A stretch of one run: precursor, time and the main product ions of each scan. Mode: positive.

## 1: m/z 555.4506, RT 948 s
| MZ | Intensity |
| :-: | :-: |
| 326.997 | 64 |
| 371.218 | 74 |
| 408.073 | 92 |
| 423.275 | 54 |
| 467.240 | 47 |
| 473.159 | 41 |
| 493.275 | 98 |
| 509.445 | 61 |
| 511.175 | 100 |
| 519.401 | 41 |
| 536.287 | 62 |
| 537.387 | 44 |
| 538.203 | 48 |
| 539.352 | 43 |

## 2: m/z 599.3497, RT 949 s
| MZ | Intensity |
| :-: | :-: |
| 257.133 | 19 |
| 296.084 | 16 |
| 317.168 | 91 |
| 318.194 | 37 |
| 349.142 | 24 |
| 415.203 | 22 |
| 493.202 | 31 |
| 497.511 | 16 |
| 511.208 | 46 |
| 524.285 | 32 |
| 555.241 | 100 |
| 556.054 | 22 |
| 580.384 | 30 |
| 597.256 | 21 |

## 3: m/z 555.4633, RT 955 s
| MZ | Intensity |
| :-: | :-: |
| 194.928 | 20 |
| 222.031 | 24 |
| 259.172 | 37 |
| 328.202 | 23 |
| 371.216 | 21 |
| 379.178 | 20 |
| 407.922 | 47 |
| 423.087 | 27 |
| 493.202 | 60 |
| 495.150 | 21 |
| 511.205 | 100 |
| 512.216 | 30 |
| 536.299 | 52 |
| 538.357 | 38 |

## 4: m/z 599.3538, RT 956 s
| MZ | Intensity |
| :-: | :-: |
| 317.129 | 26 |
| 349.136 | 50 |
| 371.133 | 22 |
| 432.228 | 20 |
| 433.207 | 40 |
| 467.141 | 27 |
| 555.210 | 100 |
| 563.436 | 25 |
| 580.284 | 20 |
| 581.344 | 27 |
| 594.562 | 35 |
| 595.283 | 71 |
| 595.507 | 23 |
| 597.203 | 36 |

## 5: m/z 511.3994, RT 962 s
| MZ | Intensity |
| :-: | :-: |
| 259.022 | 23 |
| 283.133 | 51 |
| 303.077 | 19 |
| 327.159 | 80 |
| 405.331 | 20 |
| 413.028 | 26 |
| 423.143 | 22 |
| 449.160 | 20 |
| 452.257 | 18 |
| 453.240 | 18 |
| 464.357 | 24 |
| 467.202 | 100 |
| 492.591 | 19 |
| 493.242 | 41 |

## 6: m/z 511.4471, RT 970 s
| MZ | Intensity |
| :-: | :-: |
| 256.191 | 27 |
| 283.147 | 100 |
| 327.112 | 78 |
| 405.081 | 24 |
| 423.208 | 66 |
| 449.254 | 41 |
| 450.346 | 29 |
| 465.262 | 24 |
| 466.086 | 29 |
| 467.181 | 71 |
| 468.195 | 26 |
| 493.344 | 34 |
| 495.200 | 72 |
| 509.298 | 33 |

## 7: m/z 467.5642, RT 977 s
| MZ | Intensity |
| :-: | :-: |
| 173.099 | 37 |
| 215.080 | 35 |
| 217.031 | 26 |
| 239.057 | 93 |
| 283.131 | 54 |
| 300.218 | 28 |
| 325.154 | 28 |
| 355.022 | 29 |
| 421.340 | 100 |
| 423.167 | 80 |
| 433.257 | 28 |
| 449.430 | 37 |
| 451.086 | 50 |
| 451.332 | 81 |

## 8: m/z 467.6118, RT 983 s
| MZ | Intensity |
| :-: | :-: |
| 196.043 | 32 |
| 239.080 | 67 |
| 242.797 | 35 |
| 258.982 | 33 |
| 283.171 | 57 |
| 361.257 | 26 |
| 391.262 | 24 |
| 405.295 | 34 |
| 409.339 | 30 |
| 421.194 | 87 |
| 422.336 | 32 |
| 423.163 | 42 |
| 449.178 | 37 |
| 451.362 | 100 |

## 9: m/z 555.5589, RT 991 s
| MZ | Intensity |
| :-: | :-: |
| 301.168 | 23 |
| 327.200 | 53 |
| 371.124 | 37 |
| 408.057 | 72 |
| 461.367 | 33 |
| 467.276 | 24 |
| 469.145 | 24 |
| 509.269 | 34 |
| 511.213 | 100 |
| 519.418 | 90 |
| 520.457 | 23 |
| 537.225 | 34 |
| 539.279 | 40 |
| 551.363 | 75 |

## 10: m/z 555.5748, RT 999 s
| MZ | Intensity |
| :-: | :-: |
| 328.241 | 15 |
| 343.239 | 15 |
| 347.059 | 20 |
| 371.142 | 31 |
| 372.137 | 15 |
| 408.053 | 51 |
| 408.888 | 14 |
| 423.164 | 19 |
| 449.238 | 18 |
| 467.186 | 14 |
| 511.237 | 100 |
| 519.374 | 22 |
| 539.315 | 39 |
| 551.289 | 32 |

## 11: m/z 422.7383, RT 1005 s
| MZ | Intensity |
| :-: | :-: |
| 120.087 | 2 |
| 134.081 | 33 |
| 135.107 | 4 |
| 148.085 | 11 |
| 195.126 | 2 |
| 296.233 | 7 |
| 322.240 | 9 |
| 323.232 | 3 |
| 336.252 | 100 |
| 337.271 | 41 |
| 338.255 | 7 |
| 350.250 | 10 |
| 351.264 | 3 |

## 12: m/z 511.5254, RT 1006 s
| MZ | Intensity |
| :-: | :-: |
| 177.033 | 25 |
| 259.015 | 21 |
| 283.141 | 100 |
| 303.196 | 28 |
| 327.161 | 79 |
| 379.106 | 16 |
| 405.064 | 22 |
| 426.511 | 17 |
| 429.235 | 18 |
| 431.116 | 16 |
| 467.147 | 64 |
| 492.442 | 17 |
| 493.146 | 19 |
| 495.248 | 21 |

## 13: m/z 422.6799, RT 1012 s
| MZ | Intensity |
| :-: | :-: |
| 134.126 | 14 |
| 135.154 | 3 |
| 148.079 | 11 |
| 162.151 | 3 |
| 296.269 | 3 |
| 322.271 | 10 |
| 336.255 | 100 |
| 337.280 | 39 |
| 338.283 | 6 |
| 350.312 | 12 |
| 351.273 | 9 |
| 352.235 | 2 |
| 364.269 | 3 |
| 377.284 | 4 |

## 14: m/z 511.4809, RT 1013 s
| MZ | Intensity |
| :-: | :-: |
| 283.116 | 96 |
| 300.352 | 16 |
| 327.136 | 62 |
| 328.058 | 18 |
| 371.112 | 20 |
| 379.199 | 26 |
| 425.116 | 14 |
| 449.230 | 17 |
| 465.276 | 28 |
| 467.177 | 100 |
| 468.249 | 32 |
| 493.344 | 15 |
| 494.228 | 16 |
| 495.285 | 57 |

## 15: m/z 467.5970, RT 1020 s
| MZ | Intensity |
| :-: | :-: |
| 215.024 | 16 |
| 239.125 | 56 |
| 259.114 | 67 |
| 283.145 | 100 |
| 337.218 | 24 |
| 337.718 | 19 |
| 355.003 | 47 |
| 405.105 | 25 |
| 421.012 | 27 |
| 421.305 | 27 |
| 423.165 | 67 |
| 424.055 | 17 |
| 449.456 | 20 |
| 451.260 | 58 |

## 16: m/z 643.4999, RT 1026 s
| MZ | Intensity |
| :-: | :-: |
| 347.109 | 16 |
| 353.228 | 16 |
| 361.270 | 13 |
| 405.057 | 12 |
| 449.203 | 13 |
| 475.224 | 12 |
| 511.203 | 16 |
| 537.239 | 15 |
| 555.276 | 18 |
| 557.218 | 14 |
| 599.271 | 82 |
| 609.404 | 100 |
| 625.216 | 11 |
| 641.444 | 35 |

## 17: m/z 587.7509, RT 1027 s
| MZ | Intensity |
| :-: | :-: |
| 206.928 | 4 |
| 317.139 | 4 |
| 335.130 | 100 |
| 336.084 | 21 |
| 431.245 | 4 |
| 445.324 | 10 |
| 446.343 | 5 |
| 474.256 | 12 |
| 530.314 | 18 |
| 531.373 | 6 |
| 543.331 | 8 |
| 548.534 | 4 |
| 569.453 | 5 |
| 579.928 | 5 |

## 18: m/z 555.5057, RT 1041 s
| MZ | Intensity |
| :-: | :-: |
| 215.046 | 24 |
| 222.037 | 15 |
| 327.166 | 64 |
| 367.072 | 18 |
| 371.211 | 56 |
| 407.966 | 83 |
| 423.234 | 29 |
| 467.255 | 39 |
| 493.224 | 19 |
| 511.311 | 100 |
| 512.130 | 16 |
| 513.223 | 18 |
| 538.511 | 89 |
| 553.462 | 15 |

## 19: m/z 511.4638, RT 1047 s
| MZ | Intensity |
| :-: | :-: |
| 177.125 | 24 |
| 259.085 | 25 |
| 283.108 | 82 |
| 284.130 | 26 |
| 327.164 | 76 |
| 343.102 | 20 |
| 361.079 | 22 |
| 441.944 | 19 |
| 451.100 | 22 |
| 465.344 | 31 |
| 467.234 | 100 |
| 493.364 | 44 |
| 494.359 | 20 |
| 495.325 | 65 |

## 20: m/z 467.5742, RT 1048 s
| MZ | Intensity |
| :-: | :-: |
| 239.096 | 100 |
| 259.116 | 53 |
| 283.138 | 76 |
| 337.161 | 33 |
| 337.699 | 39 |
| 355.029 | 79 |
| 405.182 | 34 |
| 421.272 | 58 |
| 422.259 | 32 |
| 423.182 | 78 |
| 449.323 | 73 |
| 450.385 | 36 |
| 451.241 | 69 |
| 463.292 | 50 |

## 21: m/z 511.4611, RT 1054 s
| MZ | Intensity |
| :-: | :-: |
| 259.122 | 13 |
| 283.132 | 52 |
| 311.334 | 16 |
| 327.165 | 58 |
| 379.289 | 25 |
| 423.050 | 18 |
| 449.229 | 28 |
| 465.257 | 15 |
| 467.185 | 100 |
| 468.132 | 16 |
| 476.071 | 15 |
| 491.380 | 22 |
| 493.155 | 15 |
| 495.228 | 37 |

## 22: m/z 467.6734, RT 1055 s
| MZ | Intensity |
| :-: | :-: |
| 135.126 | 45 |
| 173.049 | 42 |
| 239.109 | 93 |
| 259.065 | 49 |
| 283.115 | 100 |
| 337.211 | 72 |
| 355.091 | 95 |
| 395.257 | 39 |
| 421.176 | 63 |
| 423.272 | 79 |
| 424.103 | 68 |
| 449.345 | 89 |
| 451.291 | 60 |
| 457.267 | 39 |

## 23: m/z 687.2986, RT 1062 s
| MZ | Intensity |
| :-: | :-: |
| 354.997 | 9 |
| 356.034 | 8 |
| 356.964 | 7 |
| 429.035 | 41 |
| 430.049 | 39 |
| 431.008 | 32 |
| 432.000 | 7 |
| 599.238 | 8 |
| 600.240 | 11 |
| 601.154 | 4 |
| 643.197 | 5 |
| 668.292 | 4 |
| 683.325 | 5 |
| 687.306 | 100 |

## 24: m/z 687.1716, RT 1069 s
| MZ | Intensity |
| :-: | :-: |
| 354.961 | 12 |
| 356.102 | 20 |
| 356.985 | 12 |
| 429.025 | 79 |
| 430.031 | 100 |
| 431.066 | 69 |
| 432.054 | 16 |
| 432.994 | 13 |
| 555.275 | 10 |
| 600.216 | 21 |
| 627.256 | 12 |
| 643.246 | 22 |
| 668.377 | 14 |
| 668.610 | 11 |

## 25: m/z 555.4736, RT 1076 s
| MZ | Intensity |
| :-: | :-: |
| 222.042 | 40 |
| 234.898 | 29 |
| 327.203 | 32 |
| 335.061 | 28 |
| 487.216 | 28 |
| 511.266 | 95 |
| 514.750 | 29 |
| 536.442 | 100 |
| 536.791 | 29 |
| 538.216 | 57 |
| 539.359 | 70 |
| 540.346 | 42 |
| 546.198 | 28 |
| 547.272 | 29 |

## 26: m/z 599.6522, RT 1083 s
| MZ | Intensity |
| :-: | :-: |
| 390.149 | 14 |
| 401.334 | 16 |
| 428.275 | 19 |
| 493.134 | 22 |
| 543.514 | 34 |
| 555.192 | 78 |
| 556.296 | 15 |
| 580.572 | 100 |
| 581.516 | 22 |
| 585.122 | 16 |
| 590.774 | 23 |
| 595.287 | 17 |
| 597.130 | 17 |
| 598.110 | 15 |

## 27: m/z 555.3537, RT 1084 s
| MZ | Intensity |
| :-: | :-: |
| 361.117 | 21 |
| 371.165 | 31 |
| 423.183 | 14 |
| 449.262 | 15 |
| 493.204 | 20 |
| 511.214 | 100 |
| 512.260 | 19 |
| 535.215 | 17 |
| 535.670 | 14 |
| 536.117 | 14 |
| 536.451 | 24 |
| 537.369 | 27 |
| 546.331 | 17 |
| 553.200 | 16 |

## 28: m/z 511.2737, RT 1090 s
| MZ | Intensity |
| :-: | :-: |
| 303.045 | 99 |
| 327.170 | 76 |
| 343.164 | 85 |
| 373.133 | 97 |
| 423.036 | 67 |
| 445.094 | 90 |
| 464.698 | 78 |
| 471.367 | 87 |
| 480.094 | 72 |
| 491.265 | 70 |
| 492.699 | 100 |
| 495.324 | 96 |
| 497.238 | 89 |
| 507.022 | 77 |

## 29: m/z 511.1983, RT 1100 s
| MZ | Intensity |
| :-: | :-: |
| 327.191 | 43 |
| 423.167 | 36 |
| 429.254 | 94 |
| 430.265 | 57 |
| 431.240 | 79 |
| 467.220 | 100 |
| 468.172 | 29 |
| 474.011 | 30 |
| 490.136 | 45 |
| 490.857 | 28 |
| 492.154 | 30 |
| 493.049 | 38 |
| 507.245 | 30 |
| 509.251 | 32 |

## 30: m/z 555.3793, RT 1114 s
| MZ | Intensity |
| :-: | :-: |
| 361.926 | 42 |
| 379.205 | 39 |
| 423.172 | 36 |
| 455.264 | 52 |
| 456.866 | 35 |
| 467.164 | 45 |
| 491.218 | 40 |
| 493.154 | 55 |
| 502.462 | 41 |
| 511.209 | 100 |
| 530.124 | 32 |
| 533.775 | 44 |
| 537.159 | 49 |
| 539.191 | 41 |

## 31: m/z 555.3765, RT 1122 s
| MZ | Intensity |
| :-: | :-: |
| 361.902 | 29 |
| 423.225 | 35 |
| 455.202 | 44 |
| 480.741 | 28 |
| 495.662 | 37 |
| 510.219 | 25 |
| 510.921 | 30 |
| 511.207 | 100 |
| 512.210 | 27 |
| 525.674 | 28 |
| 533.403 | 26 |
| 535.326 | 39 |
| 536.643 | 26 |
| 537.762 | 33 |

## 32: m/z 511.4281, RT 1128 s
| MZ | Intensity |
| :-: | :-: |
| 317.167 | 54 |
| 448.772 | 63 |
| 466.845 | 46 |
| 467.303 | 93 |
| 477.845 | 52 |
| 488.845 | 74 |
| 489.554 | 49 |
| 490.681 | 52 |
| 491.172 | 77 |
| 491.826 | 57 |
| 492.079 | 100 |
| 492.779 | 69 |
| 495.005 | 62 |
| 505.016 | 47 |

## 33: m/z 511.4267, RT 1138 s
| MZ | Intensity |
| :-: | :-: |
| 327.106 | 46 |
| 435.263 | 77 |
| 447.080 | 63 |
| 449.198 | 85 |
| 466.666 | 64 |
| 467.257 | 100 |
| 469.089 | 57 |
| 489.684 | 53 |
| 490.770 | 49 |
| 492.099 | 46 |
| 493.257 | 83 |
| 496.211 | 46 |
| 497.729 | 47 |
| 503.405 | 67 |

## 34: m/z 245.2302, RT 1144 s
| MZ | Intensity |
| :-: | :-: |
| 120.085 | 100 |
| 144.084 | 11 |
| 159.035 | 17 |
| 163.018 | 12 |
| 171.990 | 16 |
| 173.019 | 13 |
| 186.206 | 29 |
| 197.147 | 12 |
| 201.018 | 15 |
| 203.213 | 9 |
| 214.995 | 24 |
| 217.126 | 37 |
| 227.212 | 14 |
| 228.075 | 10 |

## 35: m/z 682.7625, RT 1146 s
| MZ | Intensity |
| :-: | :-: |
| 200.163 | 17 |
| 210.059 | 100 |
| 211.114 | 11 |
| 228.135 | 60 |
| 283.178 | 14 |
| 455.276 | 27 |
| 456.165 | 20 |
| 555.193 | 15 |
| 556.310 | 14 |
| 625.275 | 18 |
| 634.628 | 12 |
| 664.938 | 12 |
| 665.268 | 65 |
| 666.275 | 39 |

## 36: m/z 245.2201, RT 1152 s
| MZ | Intensity |
| :-: | :-: |
| 120.093 | 100 |
| 123.147 | 17 |
| 131.004 | 11 |
| 165.116 | 11 |
| 172.053 | 18 |
| 172.947 | 28 |
| 185.087 | 13 |
| 188.116 | 35 |
| 200.185 | 20 |
| 201.022 | 14 |
| 204.835 | 15 |
| 209.143 | 23 |
| 217.086 | 85 |
| 225.239 | 20 |

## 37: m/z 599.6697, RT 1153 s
| MZ | Intensity |
| :-: | :-: |
| 231.147 | 36 |
| 467.180 | 24 |
| 487.838 | 45 |
| 513.205 | 22 |
| 536.897 | 30 |
| 538.194 | 61 |
| 545.428 | 27 |
| 554.335 | 24 |
| 555.283 | 86 |
| 556.115 | 23 |
| 557.428 | 41 |
| 576.272 | 33 |
| 579.335 | 100 |
| 594.440 | 62 |

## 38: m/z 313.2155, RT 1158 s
| MZ | Intensity |
| :-: | :-: |
| 109.090 | 49 |
| 123.099 | 27 |
| 131.022 | 23 |
| 148.991 | 35 |
| 165.159 | 32 |
| 179.090 | 27 |
| 192.022 | 25 |
| 196.022 | 46 |
| 237.071 | 70 |
| 247.951 | 25 |
| 251.980 | 100 |
| 258.147 | 24 |
| 266.949 | 37 |
| 293.161 | 71 |

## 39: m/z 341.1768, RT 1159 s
| MZ | Intensity |
| :-: | :-: |
| 111.111 | 40 |
| 163.153 | 48 |
| 179.188 | 40 |
| 195.147 | 42 |
| 223.274 | 66 |
| 242.897 | 39 |
| 256.304 | 54 |
| 265.239 | 100 |
| 295.832 | 41 |
| 297.053 | 44 |
| 318.866 | 49 |
| 322.126 | 65 |
| 333.149 | 80 |
| 335.930 | 55 |

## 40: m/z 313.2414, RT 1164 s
| MZ | Intensity |
| :-: | :-: |
| 103.105 | 100 |
| 109.118 | 75 |
| 111.116 | 46 |
| 133.108 | 39 |
| 145.111 | 54 |
| 169.963 | 44 |
| 219.118 | 54 |
| 239.241 | 38 |
| 257.176 | 41 |
| 268.712 | 68 |
| 282.053 | 39 |
| 290.816 | 45 |
| 293.868 | 50 |
| 310.709 | 37 |

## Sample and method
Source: Fungi
Acquired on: amaZon X
Preparation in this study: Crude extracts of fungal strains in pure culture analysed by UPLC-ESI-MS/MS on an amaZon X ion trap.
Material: crude extract of pure fungal culture
Setting: root endosphere isolate
Method: UPLC-ESI-MS/MS, amaZon X
Dataset: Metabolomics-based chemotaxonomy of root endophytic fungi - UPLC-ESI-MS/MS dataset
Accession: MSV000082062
